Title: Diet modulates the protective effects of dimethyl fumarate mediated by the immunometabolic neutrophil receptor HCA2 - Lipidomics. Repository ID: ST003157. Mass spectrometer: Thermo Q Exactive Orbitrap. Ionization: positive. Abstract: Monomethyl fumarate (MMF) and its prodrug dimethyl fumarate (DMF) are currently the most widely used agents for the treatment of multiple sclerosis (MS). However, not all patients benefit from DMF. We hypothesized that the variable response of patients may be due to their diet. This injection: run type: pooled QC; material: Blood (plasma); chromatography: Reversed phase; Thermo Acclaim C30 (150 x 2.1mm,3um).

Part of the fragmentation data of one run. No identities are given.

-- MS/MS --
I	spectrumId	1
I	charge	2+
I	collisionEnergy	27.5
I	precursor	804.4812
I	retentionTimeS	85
[133.086,100];[177.113,29];[1569.851,20];[1568.852,20]
[283.176,9];[113.060,7];[175.097,7];[155.071,7]
[239.150,6];[111.044,6];[131.070,6];[221.139,5]
[137.060,5];[1567.834,5];[327.203,5];[1570.839,5]
[371.229,5];[287.149,4];[331.178,4];[195.123,3]
[551.306,3];[419.227,3];[325.631,3];[199.097,3]
[415.256,2];[243.122,2];[363.109,2];[293.652,2]

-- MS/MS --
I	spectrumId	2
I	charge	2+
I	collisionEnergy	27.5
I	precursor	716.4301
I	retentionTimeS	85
[133.086,100];[177.113,26];[131.071,8];[111.045,8]
[155.070,7];[239.149,7];[283.175,7];[137.060,6]
[113.060,6];[327.201,5];[199.097,5];[99.044,5]
[175.097,5];[195.123,5];[243.123,5];[287.149,4]
[221.139,4];[419.232,4];[1392.715,4];[151.098,3]
[1393.735,3];[371.230,3];[375.204,3];[134.090,3]
[459.281,3];[130.087,3];[117.092,3];[331.178,2]

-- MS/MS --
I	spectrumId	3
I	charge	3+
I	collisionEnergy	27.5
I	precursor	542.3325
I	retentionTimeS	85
[337.063,100];[874.456,47];[549.438,46];[151.442,29]
[282.941,26];[133.086,25];[188.633,25];[198.507,24]
[183.157,23];[161.837,20]

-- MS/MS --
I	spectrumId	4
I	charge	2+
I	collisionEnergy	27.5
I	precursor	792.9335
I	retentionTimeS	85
[133.086,100];[1303.696,59];[541.265,46];[1391.752,44]
[409.185,43];[1259.669,39];[453.212,39];[585.295,30]
[1347.701,30];[497.240,29];[177.113,24];[321.132,20]
[629.324,19];[277.107,18];[1006.754,18];[1383.551,18]
[933.478,17];[468.181,17];[500.006,15];[164.159,14]
[393.208,14];[312.356,13];[257.066,13];[422.047,13]
[241.664,12];[138.337,9];[158.569,9];[138.276,8]

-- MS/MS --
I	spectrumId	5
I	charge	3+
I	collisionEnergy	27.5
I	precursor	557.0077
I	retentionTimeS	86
[1655.514,100];[1419.648,99];[542.452,86];[928.890,86]
[717.507,82];[567.375,75];[564.646,69];[177.111,68]
[305.346,67];[327.176,61];[248.804,61];[402.978,61]
[214.695,54];[133.086,44]

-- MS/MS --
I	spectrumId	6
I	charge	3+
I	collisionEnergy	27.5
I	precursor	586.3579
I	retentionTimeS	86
[133.087,100];[822.836,88];[942.372,82];[793.435,80]
[1449.776,68];[667.698,61];[673.110,60];[736.199,59]
[272.645,45];[140.561,41];[147.123,39]

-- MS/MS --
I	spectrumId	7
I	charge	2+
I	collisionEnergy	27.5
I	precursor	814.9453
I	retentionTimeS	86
[133.086,100];[1303.691,64];[1435.765,56];[1391.743,56]
[497.236,43];[1347.697,43];[585.292,41];[629.317,38]
[409.185,38];[1479.792,35];[453.210,34];[673.354,32]
[1357.227,30];[541.262,30];[1109.564,29];[1298.439,24]
[177.112,22];[394.827,20];[299.965,20];[306.521,19]
[321.132,18];[269.067,18];[169.102,13];[159.296,13]
[132.422,12]

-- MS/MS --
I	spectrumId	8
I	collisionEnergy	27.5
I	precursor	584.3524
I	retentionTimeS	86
[89.060,100];[91.949,39];[133.086,30];[91.954,25]
[452.381,21];[181.004,19];[123.832,19];[558.823,19]
[214.101,18];[422.062,17];[93.115,16];[58.914,13]

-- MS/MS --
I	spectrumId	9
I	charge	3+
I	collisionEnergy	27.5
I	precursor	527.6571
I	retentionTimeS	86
[730.730,100];[659.907,99];[981.453,96];[438.883,94]
[689.024,90];[203.918,79];[205.990,75];[344.532,71]
[120.996,52];[146.043,51];[128.352,50];[142.769,49]

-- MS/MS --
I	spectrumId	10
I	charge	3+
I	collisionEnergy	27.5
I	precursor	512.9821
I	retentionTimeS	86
[998.394,100];[624.244,74];[368.933,70];[396.991,68]
[403.825,65];[201.109,62];[194.594,62];[344.387,60]
[107.359,56]

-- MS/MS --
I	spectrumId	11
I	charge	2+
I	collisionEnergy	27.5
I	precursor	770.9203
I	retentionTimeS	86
[133.087,100];[1347.695,48];[1303.665,41];[453.210,29]
[1259.637,27];[1215.632,25];[541.265,24];[321.130,23]
[1171.597,23];[585.284,21];[497.237,20];[409.182,19]
[177.113,18];[1197.615,17];[1391.727,16];[1435.081,15]
[1434.719,15];[365.158,13];[204.856,13];[112.424,12]
[116.433,12];[644.531,12];[109.065,12];[128.375,11]
[160.330,11];[155.869,11]

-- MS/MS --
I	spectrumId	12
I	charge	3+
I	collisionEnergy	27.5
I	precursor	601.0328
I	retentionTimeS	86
[133.086,100];[561.523,66];[637.168,62];[395.923,61]
[594.096,58];[396.996,56];[159.274,44];[195.571,39]
[134.088,39]

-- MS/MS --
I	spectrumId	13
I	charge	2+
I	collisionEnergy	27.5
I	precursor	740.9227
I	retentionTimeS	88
[133.086,100];[1243.688,29];[177.113,20];[1314.473,17]
[613.339,17];[343.360,15];[478.829,15];[216.602,14]
[179.666,13]

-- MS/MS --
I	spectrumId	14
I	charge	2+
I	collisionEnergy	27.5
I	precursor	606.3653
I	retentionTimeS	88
[89.060,100];[133.087,98];[91.950,50];[87.045,36]
[1099.431,28];[677.674,28];[1208.115,26];[461.059,24]
[229.418,23];[223.151,23];[195.556,22];[91.955,21]

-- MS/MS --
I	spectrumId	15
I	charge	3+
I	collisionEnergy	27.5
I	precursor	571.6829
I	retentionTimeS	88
[1453.144,100];[1130.823,96];[1357.612,95];[680.465,86]
[388.030,77];[243.231,70];[352.217,65];[180.064,59]
[175.836,53]

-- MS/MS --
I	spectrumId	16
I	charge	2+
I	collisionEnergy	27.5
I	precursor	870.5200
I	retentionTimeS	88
[133.086,100];[177.112,40];[1701.941,31];[390.222,16]
[447.316,16];[200.568,15];[187.880,13];[131.070,10]
[145.953,10];[123.625,9]

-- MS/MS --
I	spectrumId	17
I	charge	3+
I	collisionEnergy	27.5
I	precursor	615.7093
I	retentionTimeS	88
[133.086,100];[778.419,76];[964.693,70];[1822.517,70]
[643.526,70];[496.623,60];[177.112,35];[142.549,33]

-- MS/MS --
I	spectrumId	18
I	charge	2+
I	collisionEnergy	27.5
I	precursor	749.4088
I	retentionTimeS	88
[133.087,100];[1304.678,53];[1216.651,40];[1211.062,34]
[148.118,34];[199.133,33];[431.599,33];[165.957,27]

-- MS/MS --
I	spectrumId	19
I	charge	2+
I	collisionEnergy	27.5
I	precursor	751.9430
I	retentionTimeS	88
[133.086,100];[177.113,19];[1464.796,10];[111.044,10]
[239.149,8];[1014.570,7];[815.815,7];[137.061,6]
[243.122,5];[1333.679,5];[109.065,5];[1305.083,5]
[390.807,5];[726.372,5];[121.576,5];[244.237,5]
[224.852,5];[114.988,4];[104.765,4]

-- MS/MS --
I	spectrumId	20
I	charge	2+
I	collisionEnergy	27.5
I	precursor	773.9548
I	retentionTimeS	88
[133.086,100];[1509.842,34];[1508.841,33];[177.113,21]
[1041.085,15];[641.318,14];[427.102,13];[520.152,13]
[419.223,12];[326.666,11];[357.844,11];[131.071,10]
[175.594,9];[184.402,9];[134.089,9];[137.060,8]
[116.115,7]

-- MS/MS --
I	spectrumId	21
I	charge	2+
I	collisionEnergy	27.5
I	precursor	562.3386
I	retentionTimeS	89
[91.949,100];[411.151,60];[91.955,49];[442.049,43]
[89.060,42];[848.194,41];[1055.744,41];[291.749,41]
[81.994,35];[343.123,33]

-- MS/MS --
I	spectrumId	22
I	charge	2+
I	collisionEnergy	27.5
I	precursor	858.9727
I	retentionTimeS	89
[133.086,100];[638.090,59];[550.347,53];[463.492,52]
[394.817,50];[543.205,46];[302.315,44];[203.143,41]
[245.918,38];[149.499,38];[182.163,37];[170.841,36]
[170.482,35];[163.341,34];[174.994,32];[122.715,32]
[140.280,32];[128.571,28];[132.242,26];[132.137,24]

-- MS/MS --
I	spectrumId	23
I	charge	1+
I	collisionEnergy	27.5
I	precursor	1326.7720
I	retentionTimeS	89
[91.953,100];[91.947,32];[570.689,22];[534.681,21]
[751.267,21];[732.649,20];[907.734,20];[135.135,17]
[105.090,16]

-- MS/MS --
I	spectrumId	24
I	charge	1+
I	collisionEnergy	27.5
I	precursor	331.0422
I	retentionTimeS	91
[287.056,100];[243.066,77];[225.055,54];[305.067,42]
[269.045,42];[199.076,24];[261.076,22];[266.083,21]
[310.071,11];[217.086,10];[245.046,9];[181.066,8]
[56.965,8];[91.953,7];[125.108,7];[219.067,6]
[201.055,6];[328.082,6];[172.029,6];[183.045,5]
[231.064,5];[292.062,5];[271.079,5];[54.055,4]
[57.007,3]

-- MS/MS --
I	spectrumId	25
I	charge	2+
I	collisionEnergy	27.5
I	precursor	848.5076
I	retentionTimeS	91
[133.086,100];[1561.803,44];[831.047,43];[1494.836,42]
[382.268,41];[153.984,24];[163.744,23];[191.609,23]
[116.684,19]

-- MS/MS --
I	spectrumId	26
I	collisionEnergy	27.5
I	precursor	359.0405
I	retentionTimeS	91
[359.045,100];[269.049,41];[287.060,18];[301.040,13]
[199.992,13];[204.025,12];[255.035,6];[315.055,6]
[91.952,5];[247.093,5];[171.958,4];[259.713,4]
[78.076,3]

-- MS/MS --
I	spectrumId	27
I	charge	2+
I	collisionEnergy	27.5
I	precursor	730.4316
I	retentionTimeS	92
[133.086,100];[177.112,21];[309.575,13];[279.918,13]
[549.224,12];[197.331,12];[214.077,12];[340.189,12]
[107.434,12];[159.775,12];[120.571,11];[132.138,11]
[107.445,11];[129.791,10]

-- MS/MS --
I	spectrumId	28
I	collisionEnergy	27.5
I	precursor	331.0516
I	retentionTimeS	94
[287.056,100];[243.066,75];[331.051,55];[225.055,51]
[305.067,44];[269.045,33];[310.072,20];[199.076,19]
[261.077,17];[266.082,16];[56.965,10];[328.082,10]
[251.035,9];[201.055,8];[231.067,8];[125.108,8]
[213.055,5];[217.086,5];[91.954,5];[181.065,4]
[219.066,4];[74.882,4]

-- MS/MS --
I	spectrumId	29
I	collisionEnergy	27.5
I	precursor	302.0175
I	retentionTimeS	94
[227.119,100];[270.124,88];[112.100,8];[158.061,8]
[259.091,4];[70.066,2];[201.067,2]

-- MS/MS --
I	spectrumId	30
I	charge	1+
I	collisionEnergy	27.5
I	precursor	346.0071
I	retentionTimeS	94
[302.031,100];[233.045,79];[91.950,65];[276.712,35]

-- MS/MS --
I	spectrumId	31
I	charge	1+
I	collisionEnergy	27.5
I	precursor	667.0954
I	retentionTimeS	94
[375.011,100];[315.080,46];[91.949,16];[488.843,6]
[305.978,5];[108.098,5]

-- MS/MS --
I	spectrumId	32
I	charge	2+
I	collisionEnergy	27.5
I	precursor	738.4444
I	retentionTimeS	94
[133.086,100];[177.113,26];[812.098,17];[538.192,15]
[1170.569,14];[966.802,13];[138.165,13];[210.858,12]
[120.747,11]

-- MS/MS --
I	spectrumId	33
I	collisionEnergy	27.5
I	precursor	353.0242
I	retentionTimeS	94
[309.038,100];[91.952,71];[219.999,52];[265.051,44]
[165.979,30];[327.050,28];[96.957,24];[234.928,24]
[195.897,22];[167.995,21];[267.307,21];[340.127,20]
[185.096,20];[263.041,20];[281.042,18]

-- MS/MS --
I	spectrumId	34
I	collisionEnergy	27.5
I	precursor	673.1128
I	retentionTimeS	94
[337.062,100];[315.080,55];[381.026,51];[89.060,33]
[133.086,16];[91.952,12];[534.674,10];[539.550,10]
[381.226,10];[310.313,10]

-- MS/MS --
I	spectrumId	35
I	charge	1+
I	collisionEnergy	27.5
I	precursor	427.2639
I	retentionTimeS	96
[427.268,100];[427.149,1]

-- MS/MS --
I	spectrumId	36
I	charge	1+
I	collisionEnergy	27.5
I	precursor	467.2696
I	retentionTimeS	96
[467.274,100];[51.919,5];[221.111,2];[91.954,2]
[280.138,1];[91.948,1];[88.023,1];[57.070,1]
[192.057,1];[168.006,1];[55.952,1]

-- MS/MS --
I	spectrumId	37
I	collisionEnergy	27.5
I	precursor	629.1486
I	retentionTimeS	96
[337.062,100];[91.950,88];[315.082,37];[228.019,35]
[359.296,34];[406.399,32];[498.452,32];[91.955,31]
[57.980,25]

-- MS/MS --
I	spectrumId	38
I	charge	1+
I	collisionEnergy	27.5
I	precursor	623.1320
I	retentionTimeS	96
[331.046,100];[287.056,24];[305.066,16];[349.054,9]
[623.131,6];[91.949,6];[538.086,6];[176.128,5]
[142.947,5];[529.851,5];[238.122,5];[112.100,5]

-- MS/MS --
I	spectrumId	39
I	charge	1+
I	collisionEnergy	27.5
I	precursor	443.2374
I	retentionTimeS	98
[443.242,100];[91.952,60];[307.337,34];[133.870,27]

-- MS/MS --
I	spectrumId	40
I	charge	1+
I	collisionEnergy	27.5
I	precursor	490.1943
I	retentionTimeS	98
[91.951,100];[165.379,57];[325.766,52];[134.646,52]
[238.094,52];[134.483,49]

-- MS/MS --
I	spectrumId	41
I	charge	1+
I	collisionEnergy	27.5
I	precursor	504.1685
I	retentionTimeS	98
[267.081,100];[146.060,88];[91.950,16];[504.175,16]
[179.063,11];[203.119,9];[125.016,9];[75.916,8]
[344.425,8];[105.065,7];[64.949,6]

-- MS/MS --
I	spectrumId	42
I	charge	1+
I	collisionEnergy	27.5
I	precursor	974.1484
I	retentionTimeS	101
[315.080,100];[91.952,12];[822.589,11];[721.703,11]
[723.734,10];[779.010,10];[808.001,9];[219.124,9]
[96.031,7]

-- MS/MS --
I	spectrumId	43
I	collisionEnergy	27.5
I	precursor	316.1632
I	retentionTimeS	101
[316.166,100];[241.134,91];[284.140,91];[158.060,9]
[183.047,6];[258.078,4];[182.043,4];[201.066,2]

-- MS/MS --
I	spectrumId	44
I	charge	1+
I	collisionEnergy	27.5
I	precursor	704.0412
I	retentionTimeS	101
[337.063,100];[412.964,75];[91.950,28];[62.889,20]
[84.973,16]

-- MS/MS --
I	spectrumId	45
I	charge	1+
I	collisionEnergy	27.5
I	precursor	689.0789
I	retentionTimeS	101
[315.081,100];[353.037,41];[396.992,27];[161.141,12]
[56.913,11];[55.987,10];[55.953,9]

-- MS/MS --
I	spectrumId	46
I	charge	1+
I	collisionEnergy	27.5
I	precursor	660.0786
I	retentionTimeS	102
[91.952,100];[380.474,46];[99.516,44];[86.825,42]
[277.755,41];[248.502,39];[311.110,38];[75.346,37]
[66.731,37];[90.821,33];[50.473,33]

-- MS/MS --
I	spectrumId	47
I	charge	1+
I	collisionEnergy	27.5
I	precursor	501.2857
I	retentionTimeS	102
[501.292,100];[219.176,55];[283.124,45];[91.953,40]
[417.836,22];[296.087,18];[92.036,17];[75.904,15]

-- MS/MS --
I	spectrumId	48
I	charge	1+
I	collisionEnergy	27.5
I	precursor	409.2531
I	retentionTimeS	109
[409.257,100];[91.950,3];[313.277,2];[177.825,2]
[126.136,2];[86.034,2]

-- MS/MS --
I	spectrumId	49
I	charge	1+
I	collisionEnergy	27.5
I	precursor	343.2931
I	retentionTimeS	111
[240.232,100];[91.951,18];[117.912,8];[85.943,8]

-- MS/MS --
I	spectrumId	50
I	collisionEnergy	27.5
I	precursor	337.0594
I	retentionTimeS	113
[337.063,100];[204.025,26];[279.056,11];[247.068,8]
[203.078,8];[233.051,5];[138.053,5];[175.047,4]
[91.950,4];[217.057,3];[132.004,3];[221.089,3]
[178.010,3];[176.873,3];[182.188,2];[236.293,2]
[274.081,2];[63.927,2]

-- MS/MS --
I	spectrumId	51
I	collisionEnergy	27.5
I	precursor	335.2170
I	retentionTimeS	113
[335.220,100];[91.951,4];[257.120,2];[142.443,2]
[74.708,2];[102.471,2];[124.496,2];[60.525,2]
